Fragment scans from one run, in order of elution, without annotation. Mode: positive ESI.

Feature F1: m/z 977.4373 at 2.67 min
659.2885: 1.000, 659.7881: 0.041, 660.2927: 0.192, 977.4383: 0.823

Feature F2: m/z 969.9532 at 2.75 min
337.0232: 0.044, 393.0887: 0.071, 469.1208: 0.068, 525.1815: 0.187, 581.2438: 0.262, 637.3093: 0.066, 643.3124: 0.104, 644.3193: 0.055, 651.8010: 0.111, 659.2903: 0.384, 660.2888: 0.182, 661.3253: 0.100, 662.3262: 0.040, 969.9528: 1.000

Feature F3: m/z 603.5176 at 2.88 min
305.2655: 0.014, 321.2614: 0.011, 322.2762: 0.008, 323.2771: 0.247, 325.2720: 0.009, 440.3456: 0.008, 543.3741: 0.015, 585.4885: 0.021, 603.5168: 1.000

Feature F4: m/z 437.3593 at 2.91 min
210.1856: 0.053, 217.0546: 0.104, 235.0623: 0.058, 261.0408: 0.157, 279.0538: 0.074, 377.1255: 0.397, 377.2631: 0.061, 395.1381: 0.129, 401.3397: 0.047, 403.3182: 0.053, 405.3198: 0.047, 419.3511: 0.102, 419.3786: 0.075, 437.3591: 1.000

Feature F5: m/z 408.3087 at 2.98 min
81.0196: 0.130, 94.0264: 0.066, 164.1031: 0.084, 178.1193: 0.086, 195.1230: 0.092, 206.1507: 0.107, 221.1742: 0.724, 222.1803: 0.085, 249.1681: 0.071, 250.1767: 1.000, 266.1726: 0.313, 362.3038: 0.294, 406.2933: 0.137, 408.3088: 0.803

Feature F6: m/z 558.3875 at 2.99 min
104.1079: 0.013, 216.0747: 0.016, 217.0821: 0.038, 411.3110: 0.022, 483.3813: 0.093, 499.3155: 0.403, 522.4393: 0.026, 540.4542: 0.042, 558.3890: 1.000

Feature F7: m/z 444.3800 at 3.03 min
59.0625: 0.511, 311.2963: 0.107, 363.3625: 0.023, 395.3040: 0.024, 409.3678: 0.039, 427.3516: 0.049, 427.3779: 0.031, 444.3823: 1.000

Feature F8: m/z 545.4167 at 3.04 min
184.0667: 0.014, 229.0018: 0.036, 295.2247: 0.043, 303.2267: 0.014, 321.2390: 0.045, 331.1297: 0.014, 388.1985: 0.021, 435.1739: 0.017, 485.3517: 0.018, 527.4095: 0.024, 527.4870: 0.024, 528.3051: 0.024, 543.6745: 0.012, 545.4179: 1.000

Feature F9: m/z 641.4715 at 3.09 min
361.2324: 0.214, 473.2050: 0.011, 521.2018: 0.012, 581.3591: 0.022, 585.2566: 0.041, 641.4715: 1.000

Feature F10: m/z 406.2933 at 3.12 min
81.0737: 0.030, 123.1215: 0.037, 192.1877: 0.047, 248.1617: 0.088, 266.1712: 0.192, 283.2639: 0.229, 323.2335: 0.241, 324.2274: 0.393, 360.2607: 0.064, 365.2482: 0.086, 388.3370: 0.088, 389.2400: 0.066, 389.3261: 0.132, 406.2945: 1.000

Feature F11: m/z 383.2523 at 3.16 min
301.1397: 0.035, 323.2253: 1.000, 341.2374: 0.370, 359.2454: 0.054, 383.2544: 0.307

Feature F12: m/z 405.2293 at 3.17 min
81.0716: 0.035, 95.0865: 0.047, 293.2483: 0.048, 323.2250: 1.000, 341.2349: 0.401, 345.2147: 0.063, 364.2572: 0.062, 405.2276: 0.830

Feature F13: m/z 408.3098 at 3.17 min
178.1186: 0.123, 192.1357: 0.144, 195.1204: 0.214, 221.1730: 0.487, 249.2038: 0.192, 250.1774: 1.000, 266.1707: 0.259, 278.2078: 0.194, 294.2043: 0.130, 307.2491: 0.280, 367.2823: 0.195, 390.2957: 0.123, 391.3394: 0.258, 408.3103: 0.951

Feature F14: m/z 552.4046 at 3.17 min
124.9974: 0.025, 184.0718: 0.456, 205.1627: 0.021, 492.2365: 0.042, 499.4581: 0.014, 516.4478: 0.036, 534.3925: 0.059, 534.4611: 0.084, 552.4024: 1.000

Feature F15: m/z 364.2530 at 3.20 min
71.0861: 0.031, 253.2507: 0.045, 254.2556: 0.032, 255.2600: 0.191, 273.2675: 0.064, 323.2260: 1.000, 327.2882: 0.077, 328.2921: 0.047, 329.2956: 0.989, 341.2354: 0.412, 347.3054: 0.543, 359.2458: 0.043, 364.2571: 0.030

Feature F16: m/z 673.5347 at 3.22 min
329.2433: 1.000, 367.2821: 0.144, 389.2642: 0.055, 613.4143: 0.031, 613.5099: 0.071, 631.5186: 0.040, 673.5345: 0.674

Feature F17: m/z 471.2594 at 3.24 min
69.0715: 0.009, 86.0753: 0.010, 301.1524: 0.012, 315.2343: 0.048, 413.2616: 0.062, 436.3875: 0.049, 454.3970: 0.031, 471.2566: 1.000

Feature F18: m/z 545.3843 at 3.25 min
273.1814: 0.017, 275.1968: 0.007, 295.2232: 0.037, 321.2397: 0.026, 419.3891: 0.016, 433.4048: 0.006, 443.2380: 0.006, 485.2023: 0.015, 487.2362: 0.028, 503.2105: 0.021, 527.4854: 0.078, 543.6315: 0.006, 543.6710: 0.006, 545.3809: 1.000

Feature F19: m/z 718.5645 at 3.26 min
184.0724: 0.047, 329.2409: 0.101, 330.2411: 0.051, 492.2832: 0.046, 658.5031: 0.054, 658.5538: 0.054, 660.2889: 0.250, 700.4124: 0.074, 718.5692: 1.000

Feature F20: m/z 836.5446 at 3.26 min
184.0722: 0.052, 653.4784: 0.141, 777.4717: 0.130, 818.5458: 0.035, 836.5412: 1.000

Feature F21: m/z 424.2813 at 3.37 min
96.9917: 0.082, 222.1267: 0.088, 237.1481: 0.660, 239.1442: 0.106, 252.1353: 0.084, 266.1504: 0.191, 323.2244: 1.000, 341.2355: 0.472, 359.2516: 0.056, 364.2468: 0.064, 383.2501: 0.154, 406.3791: 0.131, 407.3252: 0.143, 424.2791: 0.816

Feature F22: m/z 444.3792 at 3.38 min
59.0623: 0.341, 185.1170: 0.583, 199.1671: 0.075, 203.1262: 0.135, 297.2443: 0.115, 310.2169: 0.070, 311.2952: 0.063, 315.2539: 0.224, 324.2267: 0.091, 381.3758: 0.080, 402.2694: 0.087, 409.3674: 0.053, 427.2641: 0.061, 427.3793: 1.000

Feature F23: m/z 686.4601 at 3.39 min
88.1129: 0.031, 149.0232: 0.278, 167.0343: 0.170, 205.0903: 0.133, 221.1686: 0.033, 250.1809: 0.070, 279.1556: 0.535, 296.2943: 0.096, 391.2842: 1.000, 408.2928: 0.067, 626.3219: 0.148, 650.3106: 0.057, 669.5106: 0.057, 686.4550: 0.839

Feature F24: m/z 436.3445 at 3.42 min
71.0891: 0.037, 149.0220: 0.685, 167.0333: 0.162, 261.1506: 0.085, 279.1566: 0.078, 376.2553: 0.121, 391.2841: 0.389, 401.2764: 0.027, 419.2321: 0.080, 419.3731: 0.133, 436.3466: 1.000

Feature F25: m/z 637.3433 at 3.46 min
165.0294: 0.014, 297.1243: 0.018, 337.0231: 0.017, 353.1872: 0.085, 393.0864: 0.016, 469.1197: 0.009, 525.1826: 0.039, 525.2151: 0.027, 581.2432: 0.124, 581.2772: 0.106, 637.3399: 1.000

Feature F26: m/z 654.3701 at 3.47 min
353.1865: 0.082, 393.0862: 0.030, 525.1784: 0.052, 581.2419: 0.195, 581.2737: 0.104, 637.3041: 1.000, 637.3387: 0.861, 654.3620: 0.179

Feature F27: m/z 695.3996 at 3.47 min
59.0613: 0.053, 310.3080: 0.006, 578.6580: 0.008, 580.5402: 0.155, 635.4167: 0.014, 635.4608: 0.037, 637.3386: 0.039, 637.4108: 0.032, 695.3947: 1.000

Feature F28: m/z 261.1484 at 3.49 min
98.9751: 1.000, 99.9804: 0.449, 140.0004: 0.069, 141.0022: 0.701, 158.9960: 0.114, 159.0344: 0.191, 160.0005: 0.077, 160.0371: 0.038, 177.0043: 0.040, 201.0298: 0.172, 201.0598: 0.214

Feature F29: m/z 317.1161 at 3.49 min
154.9312: 0.098, 256.9627: 1.000, 263.2360: 0.085, 274.9741: 0.343, 281.2490: 0.044, 282.2487: 0.044, 300.2627: 0.046

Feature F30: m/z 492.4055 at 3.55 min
60.0841: 0.038, 102.1272: 1.000, 251.0453: 0.130, 307.1066: 0.222, 363.1722: 0.408, 419.2381: 0.201, 419.2545: 0.129, 432.2617: 0.045, 433.2698: 0.227, 436.2299: 0.045, 451.3567: 0.046, 475.3014: 0.506, 492.4041: 0.618

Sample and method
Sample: method: QTOF positive mode; run type: pooled QC
Data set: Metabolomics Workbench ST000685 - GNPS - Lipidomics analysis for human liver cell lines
